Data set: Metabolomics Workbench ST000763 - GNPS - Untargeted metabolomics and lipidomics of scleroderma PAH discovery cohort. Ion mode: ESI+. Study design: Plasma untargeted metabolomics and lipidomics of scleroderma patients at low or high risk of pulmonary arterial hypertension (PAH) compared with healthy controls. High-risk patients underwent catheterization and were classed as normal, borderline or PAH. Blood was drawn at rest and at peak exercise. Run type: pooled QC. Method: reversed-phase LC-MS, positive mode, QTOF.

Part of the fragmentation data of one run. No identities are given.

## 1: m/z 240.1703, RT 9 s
pk 127.0868 100
pk 85.0418 55
pk 240.1699 46
pk 198.1547 15
pk 180.9767 15
pk 84.0836 12
pk 198.0821 11
pk 181.1007 10
pk 195.1175 10
pk 223.1072 10

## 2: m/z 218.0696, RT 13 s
pk 98.9715 100
pk 158.0052 64
pk 139.9954 19
pk 159.0271 11
pk 158.9894 9
pk 201.1022 9
pk 54.9859 7
pk 200.0494 5
pk 200.0113 4
pk 97.9878 4

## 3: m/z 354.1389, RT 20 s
pk 131.0280 100
pk 247.1069 33
pk 337.0989 11
pk 189.0669 11
pk 59.0492 7
pk 317.0427 4
pk 337.1331 4
pk 265.1152 4
pk 319.1010 3
pk 171.0578 2

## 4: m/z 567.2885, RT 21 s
pk 567.2873 100
pk 217.1055 25
pk 262.9237 16
pk 155.0702 15
pk 433.2086 15
pk 402.8854 13
pk 260.9271 13
pk 484.8864 11
pk 558.7694 11
pk 477.2260 10

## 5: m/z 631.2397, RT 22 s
pk 631.2471 100
pk 299.1389 41
pk 466.9495 32
pk 302.9445 24
pk 513.2109 21
pk 548.9539 16
pk 284.9757 14
pk 450.9792 13
pk 286.9709 12
pk 613.2257 12

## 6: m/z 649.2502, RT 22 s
pk 649.2533 100
pk 299.1404 12
pk 631.2350 6
pk 531.2236 5
pk 485.0529 5
pk 294.8715 5
pk 513.2191 5
pk 292.8761 5
pk 484.9058 4
pk 316.9217 4

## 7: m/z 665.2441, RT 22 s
pk 665.2534 100
pk 647.2341 11
pk 315.1356 9
pk 501.0288 6
pk 485.0582 6
pk 443.1440 5
pk 629.2300 5
pk 605.2341 5
pk 529.2025 4
pk 315.0947 4

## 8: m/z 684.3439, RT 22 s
pk 684.3518 100
pk 433.2161 23
pk 649.3064 18
pk 389.1776 18
pk 667.3248 16
pk 217.1059 13
pk 292.8742 11
pk 341.0096 11
pk 136.9417 11
pk 294.8765 10

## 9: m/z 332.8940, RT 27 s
pk 136.9398 100
pk 234.9158 82
pk 332.8956 40
pk 167.0726 7
pk 251.1079 7
pk 182.0959 6
pk 188.9326 5
pk 176.8737 4
pk 283.1084 3
pk 251.0919 2

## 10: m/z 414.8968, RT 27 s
pk 119.0850 100
pk 316.9149 76
pk 136.9398 65
pk 414.8976 55
pk 218.9421 39
pk 234.9173 25
pk 354.9231 24
pk 135.0780 23
pk 302.9768 17
pk 354.9741 16

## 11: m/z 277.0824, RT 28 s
pk 277.0859 100
pk 232.0692 12
pk 157.0159 6
pk 199.0257 3
pk 157.0478 3
pk 221.1269 3
pk 165.0821 2
pk 235.1690 2
pk 217.0406 2
pk 98.9801 2

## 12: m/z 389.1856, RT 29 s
pk 201.0464 100
pk 166.0780 22
pk 105.0690 20
pk 106.0740 15
pk 165.0693 10
pk 307.0101 8
pk 329.0659 4
pk 371.2503 4
pk 353.2451 4
pk 307.1272 3

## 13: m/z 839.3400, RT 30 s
pk 453.1667 100
pk 425.1355 49
pk 839.3396 16

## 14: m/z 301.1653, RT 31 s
pk 180.9785 100
pk 255.1156 43
pk 283.1692 25
pk 284.1042 19
pk 284.1838 19
pk 218.9439 19
pk 212.0998 17
pk 256.1157 17
pk 227.0753 16
pk 210.1045 16

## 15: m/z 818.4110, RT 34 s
pk 415.2111 100
pk 432.2375 50
pk 387.1797 28
pk 818.4087 26
pk 404.2066 16
pk 119.0853 11
pk 281.1370 6
pk 135.0796 3
pk 267.1215 2
pk 295.1181 2

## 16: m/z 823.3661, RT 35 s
pk 437.1930 100
pk 823.3621 32
pk 409.1610 26
pk 453.1650 1

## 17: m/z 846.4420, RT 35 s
pk 415.2097 100
pk 432.2363 48
pk 846.4384 16
pk 281.1380 14
pk 119.0853 14
pk 135.0804 6
pk 397.2006 5
pk 295.1174 5
pk 413.8913 2
pk 147.0650 1

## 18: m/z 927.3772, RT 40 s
pk 513.1797 100
pk 927.3827 47
pk 867.3603 23
pk 453.1599 9

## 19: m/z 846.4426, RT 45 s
pk 415.2099 100
pk 432.2367 31
pk 846.4384 12
pk 281.1384 12
pk 119.0859 11
pk 135.0808 4
pk 397.2006 3
pk 295.1178 3
pk 413.8911 1

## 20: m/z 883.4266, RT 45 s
pk 469.2137 100
pk 437.1924 39
pk 515.3167 8
pk 468.1833 7
pk 453.1655 6
pk 467.1856 6
pk 514.3123 5
pk 455.1671 4
pk 469.2887 3
pk 468.2885 3

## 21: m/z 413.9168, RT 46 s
pk 397.2011 100
pk 119.0854 68
pk 263.1257 35
pk 133.0650 16
pk 135.0807 15
pk 207.1007 10
pk 369.1795 7
pk 129.0558 6
pk 107.0841 6
pk 280.1290 5

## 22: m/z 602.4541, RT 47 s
pk 602.4452 100
pk 585.4216 13
pk 459.2755 11
pk 133.0852 3
pk 177.1132 3
pk 503.2754 2
pk 542.1780 2
pk 438.1855 2
pk 265.1672 1
pk 89.0629 1

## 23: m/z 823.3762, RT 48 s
pk 437.1935 100
pk 823.3787 58
pk 409.1727 26
pk 438.1969 2
pk 455.1690 2
pk 453.1699 2
pk 408.1867 2
pk 439.1999 1
pk 407.1843 1
pk 454.1672 1

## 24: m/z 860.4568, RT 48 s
pk 429.2275 100
pk 446.2540 52
pk 415.2105 19
pk 119.0862 7
pk 432.2429 6
pk 133.1016 5
pk 295.1528 3
pk 281.1374 2
pk 726.3232 2
pk 474.2702 2

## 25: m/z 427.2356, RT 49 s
pk 427.2357 100
pk 59.0634 21
pk 410.3125 5
pk 284.1856 3
pk 392.2476 2
pk 391.3117 2
pk 100.1158 2
pk 133.0846 2
pk 159.0808 2
pk 295.1498 1

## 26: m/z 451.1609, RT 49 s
pk 451.1618 100
pk 395.1039 23
pk 331.1306 20
pk 433.8887 17
pk 433.1548 11
pk 377.0920 10
pk 387.1923 10
pk 175.0151 5
pk 275.0666 3
pk 321.0288 3

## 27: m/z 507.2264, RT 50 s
pk 451.1584 100
pk 433.1542 26
pk 507.2238 25
pk 395.0981 23
pk 331.1307 18
pk 339.2478 13
pk 377.0909 11
pk 387.1933 10
pk 111.0922 8
pk 296.1314 7

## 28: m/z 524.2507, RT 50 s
pk 451.1645 100
pk 524.2517 19
pk 395.1010 17
pk 331.1306 11
pk 387.1898 10
pk 433.1523 8
pk 507.2272 7
pk 377.0926 5
pk 339.0383 2
pk 175.0157 1

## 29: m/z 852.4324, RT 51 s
pk 437.1933 100
pk 438.1979 97

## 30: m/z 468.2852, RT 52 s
pk 468.2875 100
pk 100.1128 24
pk 451.1595 12
pk 184.0734 9
pk 395.1016 6
pk 331.1331 5
pk 451.3477 3
pk 83.0875 2
pk 451.3651 2
pk 415.3234 2

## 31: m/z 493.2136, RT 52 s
pk 493.2159 100
pk 451.1648 92
pk 395.1002 37
pk 331.1291 27
pk 433.1620 18
pk 377.0929 17
pk 387.1880 8
pk 175.0152 7
pk 387.2079 6
pk 97.0772 5

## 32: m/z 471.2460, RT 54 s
pk 471.2482 100
pk 454.3472 71
pk 74.0987 25
pk 59.0641 19
pk 328.2009 18
pk 327.1984 15
pk 435.3389 13
pk 453.3391 12
pk 418.3387 12
pk 351.1287 12

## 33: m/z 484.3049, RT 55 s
pk 484.3017 100
pk 100.1132 32
pk 88.1135 15
pk 251.1268 13
pk 133.0647 8
pk 431.3511 6
pk 467.3706 5
pk 449.3601 4
pk 88.0773 4
pk 403.3564 4

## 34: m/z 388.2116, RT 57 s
pk 388.2121 100
pk 371.2001 69
pk 315.1350 29
pk 371.3231 12
pk 175.0148 11
pk 185.1353 9
pk 157.0990 9
pk 163.0730 9
pk 221.1543 6
pk 259.0699 6

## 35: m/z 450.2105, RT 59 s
pk 433.1750 100
pk 450.2122 40
pk 119.0857 32
pk 349.0953 8
pk 405.1583 7
pk 397.3074 6
pk 432.8918 5
pk 135.0797 5
pk 100.1135 4
pk 394.0893 3

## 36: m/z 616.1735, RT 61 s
pk 616.1750 100
pk 557.1609 10
pk 498.1497 1
pk 599.4365 1
pk 459.2778 1
pk 465.1769 1
pk 599.2535 1

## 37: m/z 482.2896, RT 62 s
pk 482.2918 100
pk 465.3596 45
pk 447.3459 43
pk 429.3337 31
pk 100.1128 26
pk 411.3256 11
pk 279.2347 10
pk 401.3384 10
pk 283.1749 8
pk 387.3242 7

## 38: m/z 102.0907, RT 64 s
pk 60.0474 100
pk 102.0933 87
pk 60.0838 10
pk 58.0684 8
pk 74.0975 5
pk 72.0830 3
pk 84.0850 1
pk 56.0639 1

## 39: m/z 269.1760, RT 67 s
pk 100.9886 100
pk 98.9849 86
pk 269.1777 67
pk 213.1122 29
pk 157.0509 29
pk 156.0480 11
pk 212.1133 9
pk 233.2199 9
pk 252.2129 8
pk 82.9800 8

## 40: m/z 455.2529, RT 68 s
pk 455.2530 100
pk 59.0631 54
pk 401.3387 3
pk 391.3514 2
pk 119.0844 2
pk 100.1124 2
pk 395.1726 2
pk 356.2342 2
pk 397.1967 1
pk 419.3468 1

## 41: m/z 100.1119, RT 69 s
pk 55.0575 100
pk 83.0873 82
pk 100.1141 71
pk 53.0416 4
pk 58.0677 1

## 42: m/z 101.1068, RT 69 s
pk 84.0890 100
pk 56.0603 78
pk 59.0632 67
pk 55.0570 39
pk 83.0862 17
pk 60.0485 7
pk 54.0505 4
pk 82.9765 4
pk 56.0860 3
pk 62.9647 2

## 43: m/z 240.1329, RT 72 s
pk 240.1340 100
pk 127.0857 53
pk 85.0415 29
pk 198.1286 11
pk 180.9794 10
pk 198.0888 9
pk 155.1252 7
pk 157.1436 6
pk 195.1226 5
pk 223.1097 5

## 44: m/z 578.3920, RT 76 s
pk 520.3386 100
pk 184.0728 15
pk 578.3928 14
pk 502.3290 7
pk 104.1078 2
pk 451.1626 2
pk 561.2737 1

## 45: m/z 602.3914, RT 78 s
pk 544.3406 100
pk 602.3925 15
pk 184.0727 10
pk 526.3264 6
pk 104.1073 2

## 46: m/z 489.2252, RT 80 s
pk 489.2267 100
pk 59.0626 26
pk 472.2792 6
pk 249.1111 6
pk 416.2155 5
pk 133.0644 4
pk 119.0859 4
pk 250.1151 3
pk 415.2112 2
pk 436.3895 2

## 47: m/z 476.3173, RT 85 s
pk 431.1750 100
pk 476.3213 67
pk 74.0969 35
pk 393.2205 5
pk 375.1081 4
pk 458.3681 4
pk 441.3235 3
pk 459.2810 3
pk 223.0518 3
pk 267.1554 2

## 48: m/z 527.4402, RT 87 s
pk 527.4418 100
pk 59.0628 21
pk 468.2712 5
pk 426.1524 3
pk 474.3773 3
pk 219.1731 2
pk 492.3776 2
pk 386.2829 2
pk 469.3319 1
pk 104.1068 1

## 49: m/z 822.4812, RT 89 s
pk 403.2329 100
pk 329.1599 33
pk 420.2575 16
pk 361.2223 11
pk 273.0970 9
pk 822.4824 7
pk 259.1534 7
pk 185.0798 5
pk 217.0343 4
pk 213.0755 4

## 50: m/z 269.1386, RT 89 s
pk 171.0779 100
pk 213.1261 80
pk 139.0008 71
pk 252.1286 69
pk 227.1521 66
pk 143.1530 65
pk 210.1672 63
pk 209.0877 63
pk 227.1346 49
pk 162.0142 42

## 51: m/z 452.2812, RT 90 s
pk 100.1127 100
pk 452.2809 99
pk 389.3438 21
pk 417.3356 15
pk 399.3324 12
pk 435.3343 9
pk 239.1555 8
pk 435.3597 8
pk 279.2220 7
pk 353.1676 6

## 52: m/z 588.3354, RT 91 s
pk 588.3311 100
pk 489.2274 13
pk 100.1125 11
pk 571.2623 5
pk 571.2857 3
pk 529.3218 2
pk 119.0820 2
pk 437.1883 2
pk 105.0689 1
pk 249.1178 1

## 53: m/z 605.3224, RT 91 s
pk 605.3192 100
pk 547.3580 79
pk 546.3570 9
pk 184.0726 7
pk 59.0642 5

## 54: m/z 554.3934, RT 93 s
pk 496.3393 100
pk 184.0731 15
pk 554.3929 13
pk 478.3282 8
pk 104.1077 3

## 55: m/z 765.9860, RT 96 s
pk 518.3209 100
pk 765.9852 25
pk 459.2464 23
pk 104.1070 2
pk 519.3187 1

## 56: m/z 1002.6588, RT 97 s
pk 1002.6555 100
pk 991.6671 13
pk 496.3388 5
pk 518.3176 4
pk 754.9933 1
pk 534.2952 1
pk 510.3512 1
pk 104.1072 1
pk 459.2495 1
pk 478.3295 1

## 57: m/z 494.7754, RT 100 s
pk 88.1120 100
pk 494.7726 91
pk 435.1655 86
pk 229.0032 62
pk 184.0815 56
pk 436.1696 38
pk 477.2207 30
pk 192.9574 19
pk 432.1993 19
pk 147.0172 11

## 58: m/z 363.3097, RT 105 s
pk 195.1222 100
pk 303.2182 61
pk 89.0586 17
pk 251.0493 15
pk 133.0852 14
pk 151.0990 13
pk 345.2758 9
pk 177.1040 8
pk 264.1742 8
pk 84.0814 7

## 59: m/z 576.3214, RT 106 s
pk 576.3207 100
pk 477.2157 100
pk 435.1684 98
pk 229.0017 31
pk 100.1128 12
pk 379.1068 11
pk 183.0407 10
pk 165.0297 4
pk 559.2838 2
pk 558.4454 2

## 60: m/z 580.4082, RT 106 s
pk 522.3542 100
pk 580.4058 18
pk 184.0726 12
pk 504.3439 7
pk 104.1071 2

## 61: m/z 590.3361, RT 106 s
pk 435.1698 100
pk 590.3364 64
pk 491.2313 40
pk 229.0017 25
pk 183.0415 8
pk 379.1081 8
pk 100.1127 6
pk 510.4354 3
pk 165.0297 3
pk 493.4110 2

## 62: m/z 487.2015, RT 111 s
pk 487.2004 100
pk 219.0548 13
pk 353.1251 7
pk 470.3949 2
pk 443.3401 1
pk 438.2330 1
pk 275.1405 1
pk 149.0933 1
pk 452.3829 1
pk 380.3281 1

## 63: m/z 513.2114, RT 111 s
pk 457.1514 100
pk 513.2110 44
pk 393.1770 2
pk 496.4050 2
pk 184.0754 1
pk 250.9828 1
pk 478.3923 1

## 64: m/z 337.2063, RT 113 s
pk 319.1937 100
pk 151.0953 42
pk 320.2834 26
pk 152.1014 20
pk 170.9889 13
pk 89.0620 12
pk 279.0941 9
pk 320.3015 8
pk 238.1526 8
pk 169.1601 7

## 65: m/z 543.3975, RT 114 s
pk 543.3994 100
pk 487.1602 51
pk 483.1996 8
pk 280.9968 5
pk 525.3980 3
pk 502.2794 2
pk 490.4212 2
pk 219.1706 1
pk 325.2139 1
pk 59.0628 1

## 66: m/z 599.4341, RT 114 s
pk 319.1942 100
pk 599.4368 69
pk 470.2223 13
pk 219.1742 9
pk 526.2888 8
pk 512.3697 4
pk 59.0640 4
pk 511.3732 3
pk 372.2276 3
pk 163.1103 2

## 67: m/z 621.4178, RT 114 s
pk 621.4207 100
pk 466.1829 16
pk 522.3545 8
pk 465.1817 8
pk 184.0719 4
pk 522.2491 4
pk 259.0104 4
pk 213.0530 3
pk 521.2454 2
pk 409.1240 2

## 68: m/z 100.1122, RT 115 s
pk 55.0578 100
pk 83.0878 78
pk 100.1143 66
pk 53.0414 4

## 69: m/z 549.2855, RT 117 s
pk 532.2781 100
pk 59.0631 28
pk 119.0861 23
pk 184.0725 13
pk 490.2397 12
pk 531.3599 10
pk 504.2588 10
pk 398.2055 7
pk 120.0901 7
pk 435.1757 5

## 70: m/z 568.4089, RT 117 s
pk 510.3559 100
pk 568.4070 12
pk 184.0735 12
pk 492.3451 7
pk 104.1083 2

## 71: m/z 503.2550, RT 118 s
pk 503.2563 100
pk 447.1961 56
pk 313.1203 34
pk 171.1158 8
pk 175.0141 6
pk 435.1764 5
pk 229.0055 5
pk 257.0533 4
pk 227.0399 4
pk 283.1021 4

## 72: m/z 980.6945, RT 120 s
pk 980.7048 100
pk 532.3370 94
pk 492.3468 17
pk 473.2649 5
pk 767.4645 5
pk 533.3430 2
pk 963.6691 1
pk 534.3403 1

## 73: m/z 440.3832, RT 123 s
pk 440.3840 100
pk 423.3605 38
pk 240.1525 36
pk 241.1540 31
pk 239.1494 18
pk 133.0852 10
pk 89.0617 8
pk 134.0883 6
pk 405.3351 5
pk 320.1970 4

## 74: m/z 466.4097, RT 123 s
pk 466.4070 100
pk 449.3587 18
pk 431.3506 17
pk 413.3424 14
pk 239.1483 13
pk 403.3565 12
pk 279.2315 4
pk 421.3521 3
pk 395.3315 2
pk 133.0862 2

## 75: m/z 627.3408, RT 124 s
pk 627.3445 100
pk 97.0763 41
pk 139.1217 7
pk 447.2578 3
pk 59.0626 3
pk 231.1720 2
pk 567.3477 2
pk 141.1375 1
pk 583.3060 1
pk 554.2690 1

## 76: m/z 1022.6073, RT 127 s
pk 492.3443 100
pk 1022.6075 22
pk 534.2736 11
pk 433.1539 4

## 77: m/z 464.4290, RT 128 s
pk 171.1374 100
pk 292.2997 78
pk 88.1137 45
pk 310.3084 44
pk 446.2998 39
pk 464.4331 35
pk 447.3459 20
pk 390.2782 18
pk 429.3349 16
pk 401.3445 15

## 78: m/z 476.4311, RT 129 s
pk 476.4305 100
pk 296.1975 44
pk 100.1131 23
pk 295.1944 22
pk 356.2206 13
pk 356.2505 4
pk 355.2177 4
pk 416.2730 3
pk 83.0875 2
pk 377.3214 2

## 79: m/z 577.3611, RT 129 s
pk 532.2766 100
pk 119.0860 32
pk 120.0887 12
pk 398.2040 12
pk 263.1279 10
pk 531.2742 8
pk 264.1310 7
pk 397.2016 7
pk 412.1842 7
pk 133.0651 6

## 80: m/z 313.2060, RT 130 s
pk 295.1936 100
pk 149.0231 24
pk 91.0558 18
pk 205.0861 7
pk 239.0760 2
pk 296.2044 2
pk 121.0302 1
pk 209.0786 1
pk 296.1631 1
pk 296.2239 1

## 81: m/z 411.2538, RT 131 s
pk 310.1687 100
pk 351.1961 19
pk 133.0652 12
pk 308.1585 8
pk 327.0784 4
pk 351.2237 3
pk 370.1995 3
pk 328.1753 2
pk 370.2209 2
pk 306.1395 2

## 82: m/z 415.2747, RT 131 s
pk 295.1953 100
pk 355.2174 19
pk 415.2803 13
pk 313.2061 2
pk 119.0856 2

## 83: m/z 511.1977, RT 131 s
pk 511.1996 100
pk 455.1366 25
pk 184.0744 14
pk 493.3501 5
pk 185.0780 4
pk 104.1089 3
pk 328.2963 2
pk 451.2990 2
pk 295.1972 1
pk 86.1001 1

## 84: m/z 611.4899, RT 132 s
pk 551.4349 100
pk 295.1950 98
pk 576.4716 11
pk 594.4845 10
pk 611.4938 7
pk 355.2187 4
pk 558.4577 4
pk 553.2578 2
pk 313.2027 2
pk 279.2347 2

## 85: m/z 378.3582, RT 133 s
pk 378.3577 100
pk 279.0935 38
pk 296.1991 16
pk 151.0956 11
pk 295.1845 7
pk 100.1139 5
pk 318.1362 3
pk 318.1740 3
pk 337.2297 2
pk 195.1226 2

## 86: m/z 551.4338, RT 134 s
pk 295.1935 100
pk 551.4333 90
pk 534.2903 32
pk 119.0856 7
pk 238.1671 4
pk 120.0890 4
pk 310.1359 3
pk 309.1318 3
pk 491.3095 3
pk 59.0618 2

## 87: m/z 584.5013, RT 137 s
pk 371.2282 100
pk 133.0861 25
pk 567.4476 15
pk 177.1121 15
pk 89.0610 11
pk 327.2020 5
pk 221.1385 4
pk 283.1749 4
pk 526.3774 3
pk 265.1630 2

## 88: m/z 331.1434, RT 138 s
pk 331.1463 100
pk 220.1234 77
pk 235.1470 64
pk 149.0219 11
pk 281.1060 9
pk 236.1191 9
pk 251.1424 8
pk 314.1435 7
pk 206.0872 7
pk 150.0253 6

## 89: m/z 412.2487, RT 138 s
pk 412.2490 100
pk 100.1126 94
pk 83.0873 7
pk 377.3319 6
pk 370.1430 5
pk 377.3578 5
pk 311.1771 5
pk 134.0716 4
pk 88.1123 4
pk 55.0578 3

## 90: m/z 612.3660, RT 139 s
pk 577.4821 100
pk 595.4949 68
pk 559.4713 47
pk 612.3666 34
pk 435.3483 18
pk 279.2310 14
pk 391.3556 13
pk 405.3720 11
pk 525.3731 9
pk 541.4639 5

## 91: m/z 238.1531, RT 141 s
pk 238.1559 100
pk 221.1500 29
pk 196.1456 27
pk 84.0835 24
pk 155.0832 21
pk 179.0829 17
pk 196.1103 17
pk 154.0958 15
pk 196.9205 10
pk 196.1630 10

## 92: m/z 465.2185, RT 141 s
pk 331.1461 100
pk 235.1467 93
pk 220.1253 34
pk 465.2218 30
pk 237.1614 20
pk 223.1483 16
pk 281.1107 9
pk 197.0726 8
pk 405.2121 7
pk 119.0883 7

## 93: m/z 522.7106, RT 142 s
pk 184.0734 100
pk 504.3441 85
pk 505.4234 64
pk 504.4145 64
pk 459.2218 61
pk 500.8029 57
pk 104.1041 24
pk 342.2465 23
pk 341.2968 23
pk 501.3005 21

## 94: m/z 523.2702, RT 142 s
pk 523.2706 100
pk 403.2141 48
pk 59.0636 15
pk 505.4189 8
pk 463.2160 7
pk 469.4105 6
pk 184.0721 5
pk 331.1482 4
pk 235.1512 4
pk 223.1463 3

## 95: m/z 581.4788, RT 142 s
pk 581.4761 100
pk 370.3543 24
pk 369.3471 7
pk 59.0630 7
pk 341.3048 6
pk 564.4644 6
pk 482.3173 5
pk 482.3422 5
pk 563.3226 4
pk 545.4874 3

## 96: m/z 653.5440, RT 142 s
pk 653.5431 100
pk 59.0628 10
pk 636.2981 4
pk 371.2226 2
pk 524.3606 1
pk 580.2231 1
pk 184.0750 1
pk 533.3425 1
pk 186.0769 1
pk 593.4556 1

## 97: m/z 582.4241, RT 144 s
pk 524.3715 100
pk 582.4236 13
pk 184.0730 11
pk 506.3604 8
pk 104.1078 2
pk 300.2898 2

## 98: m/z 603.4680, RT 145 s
pk 321.2102 100
pk 603.4648 79
pk 339.2200 1

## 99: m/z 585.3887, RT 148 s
pk 585.3898 100
pk 220.1775 59
pk 219.1741 49
pk 221.1802 25
pk 568.4517 9
pk 527.3768 3
pk 568.3575 3
pk 372.2299 2
pk 525.2158 2
pk 133.0871 2

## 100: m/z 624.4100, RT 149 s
pk 624.4153 100
pk 525.3782 15
pk 59.0638 13
pk 562.3120 10
pk 524.3693 6
pk 184.0715 5
pk 607.4905 4
pk 564.3462 4
pk 571.4643 3
pk 561.4993 3

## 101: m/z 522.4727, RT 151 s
pk 522.4686 100
pk 184.0736 45
pk 88.1135 43
pk 505.4260 17
pk 505.2386 16
pk 469.4037 14
pk 449.1264 11
pk 459.2149 11
pk 504.3529 9
pk 378.0982 9

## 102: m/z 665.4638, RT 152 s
pk 665.4595 100
pk 100.1125 26
pk 637.3134 4
pk 184.0746 3
pk 447.1628 2
pk 446.1639 2
pk 638.2925 2
pk 663.3352 2
pk 581.2395 1
pk 605.2391 1

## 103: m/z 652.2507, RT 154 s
pk 635.2891 100
pk 579.2515 16
pk 184.0720 15
pk 553.3501 10
pk 644.3027 7
pk 321.2042 5
pk 185.0852 4
pk 645.3134 4
pk 186.0786 3
pk 579.2203 3

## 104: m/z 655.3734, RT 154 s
pk 638.3077 100
pk 582.2454 28
pk 581.2428 10
pk 526.1836 9
pk 637.3060 5
pk 525.1806 4
pk 393.0873 2
pk 337.0241 2
pk 639.3165 2
pk 394.0906 2

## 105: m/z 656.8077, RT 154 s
pk 639.3120 100
pk 637.3056 93
pk 583.2483 35
pk 656.8099 35
pk 581.2426 32
pk 654.3264 15
pk 640.3134 10
pk 582.2503 10
pk 525.1803 9
pk 527.1873 8

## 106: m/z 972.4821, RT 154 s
pk 637.3052 100
pk 654.3319 34
pk 972.4803 27
pk 581.2435 14
pk 638.3093 3
pk 525.1807 2

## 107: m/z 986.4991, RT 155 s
pk 682.3632 100
pk 637.3047 95
pk 986.4933 46
pk 654.3266 19
pk 581.2446 12
pk 660.2872 5
pk 675.2726 3
pk 525.1893 3
pk 676.2751 3
pk 659.2903 2

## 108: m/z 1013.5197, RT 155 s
pk 736.4107 100
pk 637.3064 92
pk 1013.5191 41
pk 654.3321 24
pk 581.2427 9
pk 974.9305 7
pk 737.4142 3
pk 100.1137 2
pk 638.3114 2
pk 525.1822 1

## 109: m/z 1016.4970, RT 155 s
pk 1016.4993 100
pk 659.2861 74
pk 736.4084 65
pk 737.4161 43
pk 660.2925 32
pk 637.3062 5
pk 638.3062 3
pk 100.1113 3
pk 738.4310 2
pk 957.5128 2

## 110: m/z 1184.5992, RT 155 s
pk 531.2748 100
pk 1184.5997 40
pk 548.2996 13
pk 637.3029 7
pk 397.2015 5
pk 411.1808 3
pk 119.0856 3
pk 654.3344 2
pk 307.1187 2
pk 263.1269 1

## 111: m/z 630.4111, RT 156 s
pk 531.2758 100
pk 119.0863 24
pk 100.1133 20
pk 397.2020 15
pk 263.1284 10
pk 411.1810 8
pk 133.0654 6
pk 307.1192 5
pk 235.1492 2
pk 243.1032 1

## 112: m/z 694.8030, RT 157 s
pk 637.3082 100
pk 694.8033 77
pk 579.5347 70
pk 581.2433 50
pk 686.2893 41
pk 656.2795 37
pk 654.3217 15
pk 59.0627 13
pk 100.1128 12
pk 686.7803 8

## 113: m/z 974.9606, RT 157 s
pk 637.3048 100
pk 974.9588 74
pk 659.2862 71
pk 654.3298 20
pk 581.2404 15
pk 638.3099 11
pk 639.3127 9
pk 640.3135 5
pk 966.4353 4
pk 655.3370 3

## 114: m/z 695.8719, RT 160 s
pk 637.3068 100
pk 638.3076 74
pk 654.3289 34
pk 581.2429 33
pk 655.3302 27
pk 582.2494 20
pk 59.0629 17
pk 100.1130 11
pk 695.8752 10
pk 525.1826 10

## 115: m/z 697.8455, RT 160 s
pk 637.3039 100
pk 659.2877 39
pk 638.3082 35
pk 581.2411 25
pk 697.8497 12
pk 100.1121 10
pk 525.1825 8
pk 582.2478 4
pk 393.0887 2
pk 660.2960 2

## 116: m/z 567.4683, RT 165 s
pk 532.4414 100
pk 550.4527 72
pk 511.3625 58
pk 450.3676 30
pk 496.4135 21
pk 549.3914 21
pk 406.3742 17
pk 507.2411 17
pk 463.2232 16
pk 184.0732 15

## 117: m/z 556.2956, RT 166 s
pk 539.2543 100
pk 556.2924 39
pk 159.0801 17
pk 483.1948 10
pk 100.1143 5
pk 371.2321 4
pk 231.0781 4
pk 539.4243 4
pk 175.0160 3
pk 253.1212 3

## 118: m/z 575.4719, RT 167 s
pk 575.4662 100
pk 557.4587 44
pk 433.1541 22
pk 377.0860 8
pk 447.3409 7
pk 461.3637 7
pk 515.3337 6
pk 377.1035 6
pk 445.3378 5
pk 531.2858 4
